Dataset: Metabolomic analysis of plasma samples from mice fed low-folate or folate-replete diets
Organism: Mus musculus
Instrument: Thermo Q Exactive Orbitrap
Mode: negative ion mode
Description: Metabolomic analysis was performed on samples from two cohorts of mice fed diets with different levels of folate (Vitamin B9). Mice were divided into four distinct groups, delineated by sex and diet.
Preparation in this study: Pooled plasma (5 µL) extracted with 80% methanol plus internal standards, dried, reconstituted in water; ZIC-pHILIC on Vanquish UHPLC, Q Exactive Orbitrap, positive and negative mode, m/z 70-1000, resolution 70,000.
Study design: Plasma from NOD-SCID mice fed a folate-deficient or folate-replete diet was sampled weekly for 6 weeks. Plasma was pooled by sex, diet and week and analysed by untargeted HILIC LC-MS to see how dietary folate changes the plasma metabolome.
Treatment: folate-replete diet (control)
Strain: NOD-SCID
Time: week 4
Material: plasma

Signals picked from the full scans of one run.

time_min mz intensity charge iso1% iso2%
2.73 143.035 2.7e5 - - -
2.73 98.025 1.3e5 - - -
2.73 181.992 9.3e4 - - -
2.73 248.006 6.6e4 - - -
2.73 148.041 5.9e4 - - -
2.73 220.065 5.0e4 - - -
2.73 213.186 3.9e4 - - -
2.73 203.083 3.6e4 - - -
2.75 193.070 3.0e5 - - -
2.75 213.044 1.9e5 - - -
2.75 366.033 1.5e5 1 17 -
2.75 143.072 9.7e4 - - -
2.75 385.051 4.0e4 - - -
2.76 173.987 1.8e5 - - -
2.76 192.064 4.9e4 - - -
2.76 194.943 3.9e4 - - -
2.76 219.172 3.5e4 - - -
2.78 158.083 2.6e5 - - -
2.78 167.837 5.6e4 - - -
2.80 112.041 1.8e5 - - -
2.80 173.072 7.7e4 - - -
2.82 226.018 5.6e4 - - -
2.82 183.078 4.9e4 - - -
2.84 376.038 9.0e4 - - -
2.84 241.120 4.8e4 - - -
2.84 152.072 3.4e4 - - -
2.88 204.982 4.9e4 - - -
2.90 178.966 8.7e4 - - -
2.90 194.050 6.0e4 - - -
2.90 224.093 4.1e4 - - -
2.90 272.884 3.5e4 - - -
2.90 444.163 3.4e4 - - -
2.92 233.103 6.4e4 - - -
2.92 208.959 3.4e4 - - -
2.94 249.088 1.1e5 - - -
2.94 215.998 8.1e4 - - -
2.96 279.996 2.9e5 1 9 8
2.96 400.198 4.4e4 - - -
2.96 242.954 3.6e4 - - -
2.98 183.034 2.1e5 - - -
2.98 156.067 1.3e5 - - -
2.98 91.055 6.9e4 - - -
2.98 429.178 5.5e4 - - -
2.98 328.123 4.0e4 - - -
2.98 263.104 3.5e4 - - -
3.00 420.142 7.5e4 - - -
3.00 241.083 7.2e4 - - -
3.00 98.949 6.8e4 - - -
3.00 273.092 3.9e4 - - -
3.02 121.041 1.8e5 - - -
3.02 188.093 9.5e4 - - -
3.02 241.956 6.9e4 - - -
3.02 214.109 6.8e4 - - -
3.02 342.114 5.4e4 - - -
3.04 134.061 2.6e5 1 9 -
3.04 352.017 1.5e5 1 13 -
3.04 244.029 1.2e5 - - -
3.04 275.096 9.4e4 - - -
3.04 137.061 3.4e4 - - -
3.06 201.114 1.3e5 1 14 -
3.06 247.119 3.4e4 - - -
3.08 188.036 2.5e5 1 13 -
3.08 294.135 8.3e4 1 23 -
3.08 149.028 4.6e4 - - -
3.08 198.069 4.2e4 - - -
3.08 337.040 3.3e4 - - -
3.10 144.046 2.0e5 - - -
3.10 192.982 1.2e5 - - -
3.12 156.997 9.8e4 - - -
3.14 265.120 5.4e4 - - -
3.14 189.077 4.6e4 - - -
3.16 321.148 2.0e5 1 16 -
3.16 263.060 1.9e5 - - -
3.16 419.059 6.3e4 - - -
3.16 246.008 3.7e4 - - -
3.18 138.020 2.8e5 1 8 -
3.18 118.059 7.3e4 - - -
3.18 268.998 3.5e4 - - -
3.20 151.052 3.1e5 1 6 -
3.20 218.046 2.0e5 1 15 -
3.20 146.061 7.0e4 - - -
3.20 155.947 3.4e4 - - -
3.22 156.046 1.1e5 - - -
3.22 187.117 5.2e4 - - -
3.22 124.041 4.7e4 - - -
3.22 297.062 4.5e4 - - -
3.24 125.900 1.9e5 - - -
3.24 169.051 3.9e4 - - -
3.24 633.333 3.6e4 - - -
3.24 138.860 3.3e4 - - -
3.26 259.046 1.2e5 - - -
3.26 188.072 1.1e5 - - -
3.26 261.055 3.4e4 - - -
3.28 411.091 4.0e4 - - -
3.32 113.036 6.4e4 - - -
3.32 229.039 5.8e4 - - -
3.34 176.039 3.6e5 1 8 5
3.34 144.067 1.2e5 - - -
3.34 126.056 5.4e4 - - -
3.36 99.009 1.4e5 - - -
3.36 204.982 1.3e5 - - -
3.36 202.969 4.0e4 - - -
3.36 152.987 3.7e4 - - -
3.36 227.104 3.7e4 - - -
3.38 101.025 8.0e4 - - -
3.38 188.003 7.1e4 - - -
3.38 186.078 4.6e4 - - -
3.40 131.035 5.1e4 - - -
3.40 291.091 4.5e4 - - -
3.40 188.057 4.3e4 - - -
3.42 158.061 5.4e4 - - -
3.42 400.210 5.3e4 - - -
3.44 277.120 4.0e4 - - -
3.44 257.140 3.4e4 - - -
3.46 174.056 1.7e5 - - -
3.46 224.033 9.3e4 - - -
3.46 413.140 8.4e4 1 19 -
3.46 158.119 8.2e4 - - -
3.46 453.994 7.5e4 - - -
3.46 130.066 6.6e4 - - -
3.46 96.960 5.9e4 - - -
3.50 104.072 3.3e4 - - -
3.52 261.088 8.2e4 - - -
3.54 284.089 9.9e4 - - -
3.54 210.089 3.7e4 - - -
3.56 231.078 1.2e5 - - -
3.56 401.157 1.1e5 1 22 -
3.56 343.163 7.2e4 - - -
3.56 139.077 6.6e4 - - -
3.56 152.047 5.1e4 - - -
3.58 183.067 4.2e5 1 9 -
3.58 430.127 7.2e4 - - -
3.58 90.954 3.8e4 - - -
3.60 319.132 8.9e4 - - -
3.60 135.945 6.4e4 - - -
3.60 145.051 6.2e4 - - -
3.60 326.108 4.1e4 - - -
3.62 139.007 3.6e5 1 4 -
3.62 255.089 8.9e4 - - -
3.62 251.104 5.2e4 - - -
3.62 168.031 4.2e4 - - -
3.62 392.032 3.6e4 - - -
3.64 282.984 4.4e4 - - -
3.64 902.459 4.2e4 - - -
3.66 180.034 2.4e5 - - -
3.66 237.092 7.1e4 - - -
3.66 227.068 6.6e4 - - -
3.68 137.036 1.1e5 - - -
3.68 169.834 4.4e4 - - -
3.68 167.837 3.9e4 - - -
3.70 193.062 5.1e4 - - -
3.70 161.082 4.0e4 - - -
3.72 85.030 1.3e5 - - -
3.72 264.001 8.4e4 - - -
3.72 292.892 3.5e4 - - -
3.74 169.018 3.6e5 1 5 5
3.74 202.109 1.5e5 - - -
3.74 173.046 8.4e4 - - -
3.74 243.135 4.7e4 - - -
3.76 203.998 1.6e5 - - -
3.78 177.023 1.5e5 - - -
3.78 147.067 1.4e5 - - -
3.78 159.067 4.4e4 - - -
3.78 233.013 4.3e4 - - -
3.80 227.998 4.6e5 1 9 5
3.80 203.002 1.5e5 - - -
3.82 283.083 1.0e5 - - -
3.82 173.958 7.6e4 - - -
3.84 276.932 1.1e5 - - -
3.84 229.120 9.6e4 - - -
3.84 138.056 3.4e4 - - -
3.86 396.866 4.3e4 - - -
3.86 162.960 3.5e4 - - -
3.88 191.083 5.7e4 - - -
3.90 220.937 7.8e4 - - -
3.90 358.881 5.3e4 - - -
3.90 309.102 4.6e4 - - -
3.90 241.977 3.8e4 - - -
3.90 378.033 3.5e4 - - -
3.92 202.019 1.0e5 - - -
3.98 90.954 4.3e4 - - -
3.98 226.049 4.2e4 - - -
4.00 181.087 6.1e4 - - -
4.00 132.057 3.8e4 - - -
4.00 211.977 3.7e4 - - -
4.00 136.041 3.5e4 - - -
4.00 242.962 3.4e4 - - -
4.02 211.920 1.6e5 - - -
4.02 251.079 1.3e5 - - -
4.02 158.061 8.7e4 - - -
4.02 93.019 4.0e4 - - -
4.02 116.051 3.4e4 - - -
4.02 465.943 3.3e4 - - -
4.04 212.013 3.9e5 - - -
4.04 115.040 2.8e5 - - -
4.04 132.045 2.5e5 1 8 -
4.04 385.968 1.3e5 1 22 -
4.04 252.088 9.2e4 - - -
4.04 212.038 7.4e4 - - -
4.04 133.030 4.8e4 - - -
4.04 401.047 4.8e4 - - -
4.04 309.901 4.8e4 - - -
4.04 658.084 4.5e4 - - -
4.04 442.130 3.8e4 - - -
4.04 619.053 3.5e4 - - -
4.04 123.045 3.4e4 - - -
4.06 80.965 2.4e5 - - -
4.06 613.222 8.9e4 1 24 -
4.06 131.038 6.5e4 - - -
4.06 300.936 5.2e4 - - -
4.06 493.914 4.6e4 - - -
4.06 671.174 3.7e4 - - -
4.06 269.249 3.5e4 - - -
4.06 339.949 3.4e4 - - -
4.06 506.956 3.3e4 - - -
4.08 423.091 2.3e5 1 17 -
4.08 463.946 2.0e5 1 24 -
4.08 425.012 1.1e5 - - -
4.08 273.977 1.0e5 - - -
4.08 489.942 9.1e4 - - -
4.08 291.959 6.3e4 - - -
4.08 249.959 6.1e4 - - -
4.08 486.934 6.0e4 - - -
4.08 106.043 4.6e4 - - -
4.08 311.899 4.0e4 - - -
4.08 77.039 3.9e4 - - -
4.08 567.921 3.5e4 - - -
4.08 189.132 3.5e4 - - -
4.08 289.951 3.3e4 - - -
4.10 233.985 3.4e5 1 14 7
4.10 462.969 1.2e5 - - -
4.10 507.952 1.1e5 1 27 -
4.10 559.120 7.1e4 - - -
4.10 213.994 4.9e4 - - -
4.10 470.071 4.0e4 - - -
4.10 180.067 3.7e4 - - -
4.10 468.977 3.6e4 - - -
4.12 483.066 8.5e4 - - -
4.12 472.140 4.5e4 - - -
4.12 96.985 4.1e4 - - -
4.12 83.025 3.9e4 - - -
4.12 210.995 3.6e4 - - -
4.14 107.050 2.1e5 1 14 -
4.14 165.056 1.1e5 - - -
4.14 172.098 5.3e4 - - -
4.14 149.025 4.3e4 - - -
4.16 134.047 5.9e4 - - -
4.16 440.873 4.5e4 - - -
4.16 219.172 4.5e4 - - -
4.18 115.040 3.7e5 - - -
4.18 148.906 6.1e4 - - -
4.18 195.114 5.3e4 - - -
4.20 239.112 3.6e4 - - -
4.20 159.030 3.5e4 - - -
4.24 353.001 9.9e4 - - -
4.24 201.018 4.0e4 - - -
4.26 164.987 7.3e4 - - -
4.26 259.130 4.1e4 - - -
4.28 131.072 1.6e5 - - -
4.28 188.093 1.3e5 - - -
4.29 148.907 4.1e5 - - -
4.29 178.881 1.2e5 - - -
4.29 235.841 3.9e4 - - -
4.31 396.043 6.2e4 - - -
4.31 180.879 5.9e4 - - -
4.31 358.881 5.6e4 - - -
4.31 225.088 4.2e4 - - -
4.33 75.009 5.7e4 - - -
4.33 111.009 4.0e4 - - -
4.37 112.041 2.8e5 1 6 -
4.37 137.036 8.6e4 - - -
4.39 200.003 1.2e5 - - -
4.41 293.116 6.2e4 - - -
4.43 223.076 8.9e4 - - -
4.43 158.083 8.0e4 - - -
4.43 320.896 4.9e4 - - -
4.43 87.011 3.7e4 - - -
4.45 387.142 9.6e4 - - -
4.47 273.081 5.4e4 - - -
4.49 86.025 3.8e4 - - -
4.55 215.104 1.7e5 - - -
4.55 478.033 3.7e4 - - -
4.57 113.025 4.5e4 - - -
4.57 401.057 4.4e4 - - -
4.59 185.013 9.1e4 - - -
4.59 195.034 6.3e4 - - -
4.59 220.108 3.5e4 - - -
4.61 399.059 6.9e4 - - -
4.63 348.043 4.2e5 1 11 -
4.63 202.073 1.1e5 - - -
4.63 371.144 1.1e5 1 16 -
4.63 256.156 1.0e5 - - -
4.63 385.166 5.8e4 - - -
4.63 146.083 4.8e4 - - -
4.65 219.088 4.3e4 - - -
4.65 99.009 3.7e4 - - -
4.67 110.976 3.5e5 - - -
4.67 155.002 1.3e5 - - -
4.67 150.018 4.6e4 - - -
4.69 115.071 4.1e5 1 4 -
4.69 219.107 3.1e5 - - -
4.69 322.078 1.1e5 - - -
4.69 240.086 6.1e4 - - -
4.69 164.058 5.7e4 - - -
4.73 400.055 2.4e5 - - -
4.73 392.069 1.3e5 - - -
4.73 73.030 1.1e5 - - -
4.73 437.215 4.5e4 - - -
4.77 336.131 4.2e4 - - -
4.77 144.031 3.8e4 - - -
4.79 117.056 8.3e4 - - -
4.79 221.031 5.0e4 - - -
4.79 361.139 3.6e4 - - -
4.79 122.025 3.4e4 - - -
4.81 114.020 8.1e4 - - -
4.81 334.028 5.4e4 - - -
4.81 110.036 4.7e4 - - -
4.83 147.067 1.6e5 - - -
4.83 174.056 9.9e4 - - -
4.83 129.020 7.2e4 - - -
4.85 160.062 1.1e5 - - -
4.85 164.003 5.1e4 - - -
4.85 235.073 4.2e4 - - -
4.85 188.057 3.3e4 - - -
4.87 88.041 6.0e4 - - -
4.89 143.035 1.0e5 - - -
4.95 111.020 3.6e5 - - -
4.97 351.134 2.1e5 1 23 -
4.97 296.101 4.3e4 - - -
4.99 408.142 2.3e5 1 26 -
4.99 243.063 2.2e5 1 9 -
4.99 174.091 5.5e4 - - -
4.99 306.059 3.8e4 - - -
5.01 84.951 2.9e5 - - -
5.01 327.024 2.4e5 - - -
5.01 130.051 1.7e5 - - -
5.01 279.039 5.4e4 - - -
5.01 174.092 5.1e4 - - -
5.01 256.920 5.0e4 - - -
5.01 425.014 4.6e4 - - -
5.01 334.898 4.2e4 - - -
5.01 221.006 4.1e4 - - -
5.01 445.983 3.9e4 - - -
5.03 361.161 1.7e5 - - -
5.03 418.169 1.2e5 - - -
5.03 204.065 1.1e5 - - -
5.03 329.021 8.1e4 - - -
5.03 189.004 4.5e4 - - -
5.03 90.954 3.5e4 - - -
5.03 416.015 3.5e4 - - -
5.05 156.076 2.7e5 - - -
5.05 329.040 8.8e4 - - -
5.05 410.088 5.7e4 - - -
5.05 214.092 5.2e4 - - -
5.05 353.116 3.8e4 - - -
5.05 331.037 3.8e4 - - -
5.09 348.065 2.8e5 - - -
5.09 420.185 9.9e4 - - -
5.09 375.161 8.1e4 - - -
5.09 84.009 7.3e4 - - -
5.09 144.067 4.4e4 - - -
5.09 385.188 4.1e4 - - -
5.09 176.104 3.4e4 - - -
5.11 410.158 2.2e5 1 20 -
5.11 135.045 1.5e5 - - -
5.11 163.041 1.2e5 - - -
5.11 425.121 7.4e4 - - -
5.11 427.030 5.9e4 - - -
5.11 165.069 5.8e4 - - -
5.11 336.153 4.0e4 - - -
5.11 166.013 3.9e4 - - -
5.11 258.062 3.4e4 - - -
5.13 174.041 9.4e4 - - -
5.13 267.060 7.4e4 - - -
5.13 427.137 6.0e4 - - -
5.13 371.188 5.1e4 - - -
5.13 90.954 3.5e4 - - -
5.13 203.033 3.5e4 - - -
5.15 264.001 1.2e5 - - -
5.15 190.073 4.2e4 - - -
5.15 113.036 3.5e4 - - -
5.15 281.055 3.5e4 - - -
5.17 363.002 7.7e4 - - -
5.17 198.025 5.1e4 - - -
5.19 136.992 6.1e4 - - -
5.19 175.025 6.0e4 - - -
5.19 216.088 3.9e4 - - -
5.21 355.017 1.6e5 - - -
5.21 210.045 4.7e4 - - -
5.23 159.030 3.3e4 - - -
5.25 326.125 1.2e5 - - -
5.29 197.032 6.8e4 - - -
5.30 269.067 1.0e5 - - -
5.30 132.997 5.6e4 - - -
5.30 195.014 5.0e4 - - -
5.30 244.119 5.0e4 - - -
5.30 123.045 4.9e4 - - -
5.30 167.054 3.6e4 - - -
5.32 142.051 1.8e5 - - -
5.32 135.066 3.7e4 - - -
